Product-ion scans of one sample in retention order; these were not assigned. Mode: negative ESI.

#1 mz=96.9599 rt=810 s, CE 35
[96.9598,100%], [79.9571,48%], [78.9587,8%]

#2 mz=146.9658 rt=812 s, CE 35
[61.9880,100%]

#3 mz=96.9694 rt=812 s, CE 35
[79.9571,100%], [78.9587,17%]

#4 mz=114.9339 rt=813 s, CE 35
[114.9337,71%], [112.0715,12%], [97.9311,100%], [85.8946,16%]

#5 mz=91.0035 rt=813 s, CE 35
[73.5654,80%], [72.4739,83%], [61.6959,82%], [61.4332,90%], [60.9306,89%], [59.0397,90%], [58.7020,85%], [55.8267,100%], [54.7354,85%], [50.3195,85%]

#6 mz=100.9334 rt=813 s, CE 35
[94.7401,95%], [91.5056,100%], [87.3753,95%], [76.9822,96%], [76.1632,92%], [74.5705,87%], [71.1903,89%], [69.8945,92%], [66.5060,94%], [61.2181,89%], [59.1397,83%], [51.2845,87%]

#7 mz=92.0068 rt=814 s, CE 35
[79.3121,100%], [64.3410,88%], [62.3782,98%], [54.6076,88%]

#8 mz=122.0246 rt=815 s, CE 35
[122.0246,45%], [94.0296,100%], [92.0265,32%], [75.0085,32%], [66.0347,28%], [61.9881,98%]

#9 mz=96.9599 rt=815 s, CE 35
[96.9598,100%], [79.9571,49%], [78.9587,7%]

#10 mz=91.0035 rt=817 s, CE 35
[85.9602,91%], [81.3232,89%], [67.9668,83%], [67.6112,80%], [65.0670,90%], [53.6033,86%], [50.2084,100%]

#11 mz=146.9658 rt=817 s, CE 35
[61.9880,100%]

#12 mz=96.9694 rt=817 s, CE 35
[79.9571,100%], [78.9587,18%]

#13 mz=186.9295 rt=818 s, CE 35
[179.1590,51%], [165.8640,53%], [125.0969,100%], [119.9350,47%], [76.0373,49%]

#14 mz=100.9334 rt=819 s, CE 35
[90.3123,59%], [80.1012,62%], [57.0344,100%]

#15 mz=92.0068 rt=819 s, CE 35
[71.0705,97%], [53.1760,95%], [50.9404,100%]

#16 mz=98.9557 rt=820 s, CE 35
[98.9556,100%], [88.0246,5%], [82.9847,4%], [81.9613,8%], [81.9528,54%], [79.9572,5%]

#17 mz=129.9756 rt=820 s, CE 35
[88.0400,11%], [61.9881,100%]

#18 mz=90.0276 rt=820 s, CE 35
[90.0275,100%], [86.7781,31%], [78.1854,30%], [68.6970,32%], [62.2095,33%], [52.7375,31%], [50.7722,26%]

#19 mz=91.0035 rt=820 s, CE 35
[84.5898,86%], [70.5855,100%], [68.0384,80%], [67.6826,82%], [61.8637,84%], [56.9341,89%], [56.7117,89%], [50.5651,77%], [50.3141,78%]

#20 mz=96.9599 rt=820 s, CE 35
[96.9598,100%], [79.9571,45%], [78.9587,8%]

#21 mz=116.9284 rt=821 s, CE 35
[116.9282,80%], [99.9255,100%], [73.0293,6%]

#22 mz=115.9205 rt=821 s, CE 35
[115.9203,51%], [106.4145,10%], [99.9256,100%], [88.5835,9%], [76.4720,10%], [57.5910,10%]

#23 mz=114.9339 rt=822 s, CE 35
[114.9338,93%], [97.9310,100%], [95.4113,17%], [92.7615,15%], [78.5407,19%], [76.3394,16%], [59.0135,22%], [50.3999,15%]

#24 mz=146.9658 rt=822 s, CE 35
[61.9881,100%]

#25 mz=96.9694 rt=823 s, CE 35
[79.9571,100%], [78.9587,17%]

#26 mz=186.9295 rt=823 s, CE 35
[170.0681,55%], [156.9911,52%], [142.9399,99%], [125.0968,100%], [94.9242,53%], [76.9380,57%], [69.9180,52%], [58.0179,51%]

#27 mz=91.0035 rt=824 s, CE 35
[77.6609,100%], [62.2875,77%], [62.0203,71%], [59.8788,72%], [56.9359,74%]

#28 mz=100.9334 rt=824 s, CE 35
[66.6097,99%], [64.7828,100%], [64.7385,98%], [63.9063,90%], [56.6790,92%]

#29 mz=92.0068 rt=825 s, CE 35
[71.2896,94%], [64.8632,85%], [62.3153,100%], [62.1338,83%]

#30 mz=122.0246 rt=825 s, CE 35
[122.0246,72%], [94.0296,74%], [93.0299,35%], [92.0264,49%], [66.9631,28%], [61.9881,100%]

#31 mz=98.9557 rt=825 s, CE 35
[98.9556,100%], [84.9544,4%], [81.9613,9%], [81.9528,51%], [52.9609,5%]

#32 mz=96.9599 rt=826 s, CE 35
[96.9598,100%], [79.9571,48%], [78.9588,8%]

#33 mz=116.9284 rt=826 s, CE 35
[116.9282,81%], [99.9255,100%], [73.0292,5%]

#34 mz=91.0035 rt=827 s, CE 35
[78.9498,89%], [59.4484,92%], [56.0624,100%]

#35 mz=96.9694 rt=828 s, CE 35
[79.9570,100%], [78.9587,16%]

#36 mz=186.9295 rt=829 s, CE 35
[168.8981,61%], [126.9130,68%], [125.0967,100%], [115.8915,65%], [69.0483,62%]

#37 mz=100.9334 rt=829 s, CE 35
[100.9331,100%], [83.0540,81%], [81.8873,71%], [58.6334,69%]

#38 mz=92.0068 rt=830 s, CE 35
[80.1611,98%], [78.6673,100%], [52.4245,100%]

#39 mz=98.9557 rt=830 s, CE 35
[98.9556,100%], [81.9528,48%], [68.2061,5%], [62.3810,4%], [59.1936,5%], [58.8611,4%], [50.2352,4%]

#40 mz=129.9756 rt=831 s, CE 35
[88.0400,14%], [61.9880,100%]

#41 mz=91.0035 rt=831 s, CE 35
[83.3067,85%], [52.2703,100%]

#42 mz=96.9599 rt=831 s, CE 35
[96.9598,100%], [79.9570,47%], [78.9587,8%]

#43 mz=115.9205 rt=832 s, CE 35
[115.9205,74%], [104.9243,14%], [102.0705,15%], [99.9255,100%], [97.9309,24%], [74.0245,21%], [67.9556,13%], [65.9817,13%], [62.0352,12%]

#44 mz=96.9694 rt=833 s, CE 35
[79.9571,100%], [78.9587,16%]

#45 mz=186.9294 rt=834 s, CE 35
[142.9397,100%], [125.0968,91%], [112.9356,69%], [101.9785,65%], [97.0656,94%], [54.0635,69%], [52.0172,78%]

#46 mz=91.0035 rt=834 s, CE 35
[83.4906,89%], [81.5377,96%], [75.4965,100%], [74.4021,89%], [63.5933,90%], [61.4401,90%], [50.6682,92%], [50.1901,97%]

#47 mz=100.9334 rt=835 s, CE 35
[62.4652,86%], [62.2119,100%], [61.0660,96%]

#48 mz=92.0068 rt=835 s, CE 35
[86.8032,92%], [81.7000,85%], [63.4610,79%], [62.3774,100%], [54.4975,86%], [52.3117,79%], [50.1055,75%]

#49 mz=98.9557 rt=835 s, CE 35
[98.9556,100%], [81.9613,7%], [81.9528,50%], [79.9572,5%], [55.0187,5%]

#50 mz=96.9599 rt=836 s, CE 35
[96.9598,100%], [79.9571,49%], [78.9587,8%]

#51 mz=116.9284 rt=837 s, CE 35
[116.9282,86%], [99.9255,100%], [73.0292,5%]

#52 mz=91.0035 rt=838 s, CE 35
[88.9948,85%], [81.8496,100%], [78.4660,88%], [72.4940,100%], [64.6120,92%], [58.6152,90%], [56.0857,90%]

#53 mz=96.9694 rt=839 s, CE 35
[79.9571,100%], [78.9587,15%]

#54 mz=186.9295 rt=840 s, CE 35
[150.0119,46%], [150.0039,54%], [149.9958,76%], [149.9881,100%], [149.9799,77%], [149.9718,45%], [137.9695,43%], [125.0969,86%], [59.9966,39%]

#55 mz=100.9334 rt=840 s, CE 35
[93.5646,100%], [92.9078,74%], [89.6395,73%], [75.6451,73%], [75.6183,77%], [74.4569,68%], [73.8349,70%], [69.2798,74%], [62.7339,81%], [60.0965,72%], [50.0553,67%]

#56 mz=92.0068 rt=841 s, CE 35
[62.6679,100%]

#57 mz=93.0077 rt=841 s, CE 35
[81.4509,100%], [74.2763,87%], [61.3676,97%], [61.2889,91%], [57.2357,98%]

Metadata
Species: Homo sapiens
Acquired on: Thermo Fusion Tribrid Orbitrap
Study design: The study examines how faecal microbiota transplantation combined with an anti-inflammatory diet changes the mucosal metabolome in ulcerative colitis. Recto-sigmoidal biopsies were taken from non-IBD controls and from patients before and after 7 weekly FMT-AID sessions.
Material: colon biopsy
Treatment: none (non-IBD control)
Clinical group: non-IBD control
Sample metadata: factor: Control; sample source: Biopsy
Study: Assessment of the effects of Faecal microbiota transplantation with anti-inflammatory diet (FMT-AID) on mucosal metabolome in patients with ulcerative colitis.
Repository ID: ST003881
